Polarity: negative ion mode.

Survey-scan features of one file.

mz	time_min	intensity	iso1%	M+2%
295.005	8.42	1.5e3	-	-
576.129	8.46	3.3e3	-	-
462.962	8.46	2.3e3	-	-
592.102	8.46	1.5e3	-	-
1041.645	8.46	1.3e3	-	-
678.098	8.54	2.2e3	-	-
293.049	8.54	1.2e3	-	-
399.026	8.58	2.4e3	-	-
456.031	8.58	1.2e3	-	-
460.915	8.58	1.2e3	-	-
346.056	8.63	3.5e3	-	-
160.957	8.63	3.5e3	-	-
568.074	8.63	2.5e3	-	-
570.070	8.63	1.9e3	-	-
528.167	8.63	1.8e3	-	-
649.368	8.63	1.5e3	-	-
590.056	8.63	1.2e3	-	-
221.030	8.67	2.0e3	-	-
311.955	8.67	1.9e3	-	-
432.065	8.67	1.8e3	-	-
304.921	8.67	1.7e3	-	-
350.918	8.67	1.3e3	-	-
348.103	8.71	1.5e4	17	-
220.959	8.71	1.2e4	-	-
288.947	8.71	4.0e3	-	-
727.385	8.71	2.5e3	32	-
440.930	8.71	2.5e3	-	-
380.129	8.71	2.3e3	-	-
222.956	8.71	2.2e3	-	-
348.921	8.71	2.1e3	-	-
162.954	8.71	2.1e3	-	-
207.060	8.71	1.9e3	-	-
282.900	8.71	1.6e3	-	-
401.023	8.71	1.6e3	-	-
833.362	8.71	1.4e3	-	-
302.924	8.75	2.6e3	-	-
322.123	8.75	2.2e3	-	-
462.911	8.75	1.6e3	-	-
959.293	8.75	1.3e3	-	-
328.887	8.75	1.2e3	-	-
697.215	8.80	1.8e3	40	-
326.890	8.80	1.8e3	-	-
865.301	8.80	1.8e3	-	-
1099.687	8.80	1.7e3	63	-
662.104	8.84	7.3e3	21	-
337.078	8.84	2.5e3	-	-
1148.700	8.84	1.4e3	-	-
371.888	8.84	1.4e3	-	-
354.938	8.84	1.3e3	-	-
876.334	8.89	8.0e3	36	-
286.950	8.89	5.5e3	8	-
416.091	8.89	3.9e3	20	-
943.319	8.89	2.9e3	-	-
438.933	8.89	2.0e3	-	-
374.884	8.89	1.4e3	-	-
394.109	8.93	7.0e3	18	-
264.968	8.93	4.6e3	8	72
373.885	8.93	1.7e3	-	-
1049.296	8.93	1.3e3	-	-
1135.666	8.93	1.3e3	-	-
627.985	9.09	1.7e4	-	-
298.529	9.09	1.1e4	-	-
448.956	9.09	8.4e3	-	-
997.443	9.09	8.3e3	-	-
821.019	9.09	7.6e3	-	-
865.068	9.09	5.8e3	-	-
850.998	9.12	1.7e4	-	-
849.997	9.12	1.4e4	-	-
435.958	9.12	1.2e4	-	-
252.942	9.12	1.1e4	-	-
202.515	9.12	1.1e4	-	-
1019.066	9.12	1.1e4	-	-
660.978	9.12	1.0e4	-	-
466.951	9.12	9.1e3	-	-
674.954	9.12	8.0e3	-	-
657.971	9.12	7.5e3	-	-
872.985	9.12	5.6e3	-	-
173.009	9.12	2.7e3	-	-
427.011	9.15	1.4e4	-	-
805.417	9.15	1.3e4	36	-
442.985	9.15	9.0e3	-	-
627.035	9.15	8.2e3	-	-
254.940	9.15	5.0e3	-	-
849.022	9.15	4.4e3	-	-
468.949	9.15	4.0e3	-	-
259.007	9.15	3.6e3	-	-
611.073	9.18	1.1e4	-	-
650.005	9.18	5.7e3	-	-
672.995	9.18	3.3e3	-	-
653.001	9.18	3.0e3	-	-
652.005	9.18	2.9e3	-	-
627.054	9.18	2.5e3	-	-
435.019	9.21	1.5e4	-	-
331.029	9.21	1.4e4	-	-
458.985	9.21	1.0e4	-	-
633.055	9.21	1.0e4	-	-
649.031	9.21	6.6e3	-	-
347.003	9.21	5.8e3	-	-
460.982	9.21	4.2e3	-	-
553.038	9.21	3.2e3	-	-
459.975	9.21	2.3e3	-	-
664.022	9.21	1.5e3	-	-
655.038	9.21	1.3e3	-	-
345.044	9.24	1.2e4	11	-
663.047	9.24	4.5e3	-	-
457.977	9.24	4.3e3	-	-
361.018	9.24	3.9e3	-	-
731.418	9.24	3.6e3	-	-
449.974	9.24	3.1e3	-	-
947.352	9.24	2.9e3	-	-
457.001	9.24	2.8e3	-	-
179.056	9.24	2.8e3	-	-
480.967	9.24	2.0e3	-	-
434.969	9.24	1.9e3	-	-
687.012	9.24	1.8e3	-	-
209.523	9.24	1.6e3	-	-
289.937	9.24	1.4e3	-	-
360.969	9.24	1.3e3	-	-
482.964	9.24	1.2e3	-	-
647.071	9.28	5.0e3	-	-
441.027	9.28	4.6e3	-	-
641.052	9.28	3.0e3	-	-
625.089	9.28	2.4e3	-	-
492.185	9.28	2.3e3	-	-
266.958	9.28	2.1e3	-	-
562.112	9.28	1.8e3	-	-
655.069	9.28	1.5e3	-	-
385.099	9.28	1.3e3	-	-
479.959	9.28	1.3e3	-	-
411.079	9.31	4.9e3	-	-
1035.369	9.31	4.9e3	49	-
473.001	9.31	4.9e3	-	-
267.109	9.31	2.0e3	-	-
474.998	9.31	1.9e3	-	-
677.061	9.31	1.7e3	-	-
425.006	9.31	1.4e3	-	-
449.035	9.35	8.1e3	20	-
819.436	9.35	5.8e3	51	-
554.147	9.35	3.9e3	-	-
288.997	9.35	3.3e3	-	-
661.087	9.35	2.5e3	-	-
334.994	9.35	1.9e3	-	-
488.925	9.35	1.6e3	-	-
311.955	9.35	1.6e3	-	-
312.955	9.35	1.4e3	-	-
547.154	9.35	1.3e3	-	-
486.928	9.35	1.2e3	-	-
455.043	9.38	2.9e3	-	-
656.126	9.38	1.9e3	-	-
471.993	9.38	1.9e3	-	-
279.109	9.38	1.8e3	-	-
675.013	9.38	1.4e3	-	-
464.959	9.38	1.2e3	-	-
273.023	9.42	7.7e3	-	-
471.017	9.42	2.0e3	-	-
692.126	9.42	1.5e3	-	-
295.005	9.42	1.5e3	-	-
233.103	9.46	4.7e3	-	-
446.988	9.50	5.8e3	18	69
449.131	9.50	1.5e3	-	-
464.099	9.55	1.6e4	16	-
576.129	9.55	3.4e3	-	-
486.082	9.55	2.1e3	-	-
462.962	9.55	2.0e3	-	-
413.012	9.55	1.3e3	-	-
592.103	9.55	1.2e3	-	-
375.055	9.59	1.8e4	13	-
391.029	9.59	6.0e3	15	-
361.040	9.59	3.2e3	-	-
355.982	9.59	2.5e3	-	-
437.026	9.59	2.1e3	-	-
397.038	9.59	1.9e3	-	-
603.081	9.59	1.7e3	-	-
193.036	9.59	1.7e3	-	-
283.005	9.59	1.7e3	-	-
559.003	9.59	1.7e3	-	-
597.065	9.59	1.4e3	-	-
416.984	9.59	1.3e3	-	-
377.014	9.59	1.3e3	-	-
405.985	9.59	1.3e3	-	-
534.097	9.59	1.2e3	-	-
356.982	9.59	1.2e3	-	-
333.024	9.63	9.0e3	-	-
977.365	9.63	8.9e3	48	12
388.982	9.63	8.3e3	12	68
295.068	9.63	7.5e3	-	-
356.990	9.63	7.0e3	-	-
761.430	9.63	6.8e3	41	-
367.000	9.63	6.2e3	-	-
215.018	9.63	5.8e3	-	-
379.020	9.63	5.0e3	-	-
327.094	9.63	4.8e3	-	-
368.997	9.63	4.6e3	-	-
1247.729	9.63	4.5e3	80	30
147.030	9.63	4.3e3	-	-
487.069	9.63	4.2e3	-	-
545.076	9.63	3.8e3	-	-
358.988	9.63	3.3e3	-	-
481.053	9.63	3.2e3	-	-
230.992	9.63	2.8e3	-	-
503.044	9.63	2.7e3	-	-
404.956	9.63	2.7e3	-	-
385.037	9.63	2.5e3	-	-
430.920	9.63	2.5e3	-	-
414.995	9.63	2.5e3	-	-
539.059	9.63	2.5e3	-	-
406.953	9.63	2.4e3	-	-
561.051	9.63	2.4e3	-	-
428.922	9.63	2.0e3	-	-
401.011	9.63	1.8e3	-	-
413.987	9.63	1.6e3	-	-
402.987	9.63	1.5e3	-	-
253.950	9.63	1.4e3	-	-
561.000	9.63	1.3e3	-	-
254.957	9.63	1.3e3	-	-
432.917	9.63	1.2e3	-	-
496.141	9.67	5.3e3	29	-
518.123	9.67	3.6e3	29	-
276.988	9.67	3.0e3	-	-
528.168	9.67	2.2e3	-	-
641.196	9.67	1.9e3	-	-
322.945	9.67	1.3e3	-	-
450.953	9.67	1.3e3	-	-
866.305	9.67	1.2e3	-	-
298.979	9.67	1.2e3	-	-
447.008	9.67	1.2e3	-	-
423.152	9.71	1.5e4	18	-
525.184	9.71	1.3e4	21	-
583.190	9.71	5.8e3	-	-
378.099	9.71	4.1e3	-	-
597.117	9.71	2.9e3	-	-
599.114	9.71	1.8e3	-	-
491.140	9.76	2.0e3	-	-
496.126	9.89	2.3e3	-	-
399.027	9.89	1.4e3	-	-
1049.299	9.89	1.2e3	-	-
387.115	9.99	1.2e3	-	-
160.957	10.04	2.8e3	-	-
727.386	10.04	2.5e3	-	-
462.912	10.04	1.9e3	-	-
350.918	10.04	1.4e3	-	-
432.065	10.04	1.3e3	-	-
374.884	10.04	1.2e3	-	-
629.187	10.15	9.8e3	25	-
379.035	10.15	2.0e3	-	-
570.071	10.15	1.8e3	-	-
460.915	10.15	1.5e3	-	-
220.959	10.20	8.3e3	-	-
416.091	10.20	5.1e3	17	-
1135.667	10.20	1.3e3	-	-
286.950	10.25	5.5e3	11	66
943.321	10.25	2.5e3	-	-
574.101	10.25	2.2e3	-	-
348.921	10.25	2.1e3	-	-
207.060	10.25	2.0e3	-	-
302.924	10.25	1.9e3	-	-
241.036	10.25	1.6e3	-	-
590.057	10.25	1.4e3	-	-
326.890	10.25	1.3e3	-	-
354.938	10.30	1.6e3	-	-
1213.684	10.30	1.3e3	75	33
293.125	10.35	1.6e3	-	-
446.988	10.51	8.8e3	19	-
288.997	10.51	4.6e3	-	-
262.994	10.51	1.6e3	-	-
1035.369	10.55	1.3e4	45	15
655.082	10.55	1.3e4	22	17
655.068	10.55	1.2e4	31	18
173.009	10.55	9.4e3	-	-
494.983	10.55	6.0e3	-	-
419.045	10.55	4.8e3	-	-
401.035	10.55	4.1e3	-	-
496.980	10.55	3.1e3	-	-
586.173	10.55	2.8e3	-	-
572.157	10.55	2.8e3	-	-
295.005	10.55	2.7e3	-	-
510.947	10.55	2.4e3	-	-
899.067	10.55	2.4e3	-	-
311.955	10.55	2.4e3	-	-
1305.733	10.55	2.4e3	80	-
1057.352	10.55	2.3e3	-	-
723.007	10.55	2.2e3	-	-
531.038	10.55	1.9e3	-	-
699.043	10.55	1.9e3	-	-
517.013	10.55	1.8e3	-	-
303.013	10.55	1.8e3	-	-
510.958	10.55	1.7e3	-	-
252.942	10.55	1.6e3	-	-
310.979	10.55	1.6e3	-	-
722.002	10.55	1.5e3	-	-
361.039	10.55	1.5e3	-	-
909.064	10.55	1.5e3	-	-
692.963	10.55	1.5e3	-	-
647.072	10.55	1.4e3	-	-
501.048	10.55	1.4e3	-	-
492.999	10.55	1.4e3	-	-
471.993	10.58	1.5e4	-	-
677.062	10.58	1.5e4	20	-
679.037	10.58	1.5e4	37	47
455.043	10.58	1.4e4	15	-
819.435	10.58	1.4e4	40	12
701.027	10.58	1.2e4	19	44
678.038	10.58	7.9e3	-	-
867.131	10.58	7.9e3	36	-
883.100	10.58	7.4e3	34	-
216.531	10.58	7.3e3	-	-
471.016	10.58	7.2e3	14	-
266.957	10.58	7.1e3	-	-
861.114	10.58	5.9e3	-	-
473.990	10.58	5.8e3	-	-
700.019	10.58	5.1e3	-	-
425.006	10.58	5.0e3	-	-
671.042	10.58	4.7e3	-	-
683.032	10.58	4.5e3	30	-
493.975	10.58	4.0e3	-	-
268.956	10.58	3.7e3	-	-
476.988	10.58	3.7e3	-	-
889.113	10.58	3.4e3	-	-
144.354	10.58	3.4e3	-	-
716.999	10.58	3.3e3	-	-
683.068	10.58	3.3e3	-	-
905.085	10.58	3.1e3	-	-
464.999	10.58	3.0e3	-	-
929.048	10.58	2.9e3	-	-
205.540	10.58	2.9e3	-	-
907.062	10.58	2.8e3	-	-
385.100	10.58	2.4e3	-	-
435.037	10.58	2.3e3	-	-
668.997	10.58	2.1e3	37	-
702.013	10.58	2.1e3	-	-
693.020	10.58	2.0e3	-	-
288.988	10.58	2.0e3	-	-
547.153	10.58	1.9e3	-	-
663.062	10.58	1.9e3	-	-
945.020	10.58	1.8e3	-	-
302.934	10.58	1.8e3	-	-
616.070	10.58	1.7e3	-	-
499.168	10.58	1.7e3	-	-
516.965	10.58	1.7e3	-	-
577.132	10.58	1.5e3	-	-
224.518	10.58	1.5e3	-	-
236.501	10.58	1.4e3	-	-
530.960	10.58	1.4e3	-	-
715.994	10.58	1.3e3	-	-
705.014	10.58	1.2e3	-	-
227.017	10.58	1.2e3	-	-
273.023	10.62	1.5e4	9	-
554.147	10.62	1.3e4	27	-
675.014	10.62	2.7e3	-	-
427.003	10.62	2.4e3	-	-
477.025	10.62	2.3e3	-	-
615.061	10.62	2.0e3	-	-
694.960	10.62	1.8e3	-	-
495.973	10.62	1.8e3	-	-
677.010	10.62	1.6e3	-	-
696.958	10.62	1.5e3	-	-
738.970	10.62	1.3e3	-	-
312.963	10.62	1.3e3	-	-
512.945	10.62	1.2e3	-	-
249.000	10.62	1.2e3	-	-
448.985	10.66	6.1e3	-	-
486.928	10.66	2.0e3	-	-
488.925	10.66	1.9e3	-	-
312.955	10.66	1.7e3	-	-
576.129	10.69	5.0e3	-	-
462.962	10.69	2.0e3	29	88
356.976	10.69	1.9e3	-	-
508.959	10.74	1.3e3	-	-
592.103	10.74	1.2e3	-	-
496.973	10.77	1.7e3	-	-
463.991	10.81	5.1e3	-	-
495.032	10.81	4.3e3	-	-
102.518	10.81	2.2e3	-	-
494.975	10.81	2.2e3	-	-
670.034	10.81	2.0e3	-	-
341.011	10.81	1.8e3	-	-
356.985	10.81	1.3e3	-	-
540.989	10.81	1.2e3	-	-
334.994	10.85	3.2e3	-	-
303.953	10.85	1.4e3	-	-
449.988	10.89	1.2e3	-	-
479.142	10.93	1.2e3	-	-
291.109	10.97	2.6e3	-	-
464.099	11.08	3.9e3	-	-
293.125	11.12	2.2e3	-	-
432.065	11.12	1.3e3	-	-
380.157	11.32	5.2e3	-	-
249.125	11.32	1.7e3	-	-
374.884	11.48	1.3e3	-	-
222.957	11.53	1.6e3	-	-
479.142	11.58	2.1e3	-	-
710.266	11.58	1.3e3	-	-
947.353	11.68	1.2e3	61	-
345.084	11.78	4.7e3	-	-
299.078	11.78	2.1e3	-	-
261.099	11.83	1.6e3	-	-
310.003	11.83	1.3e3	-	-
232.060	11.88	7.3e3	-	-
351.134	11.88	6.3e3	-	-
294.030	11.88	5.1e3	12	-
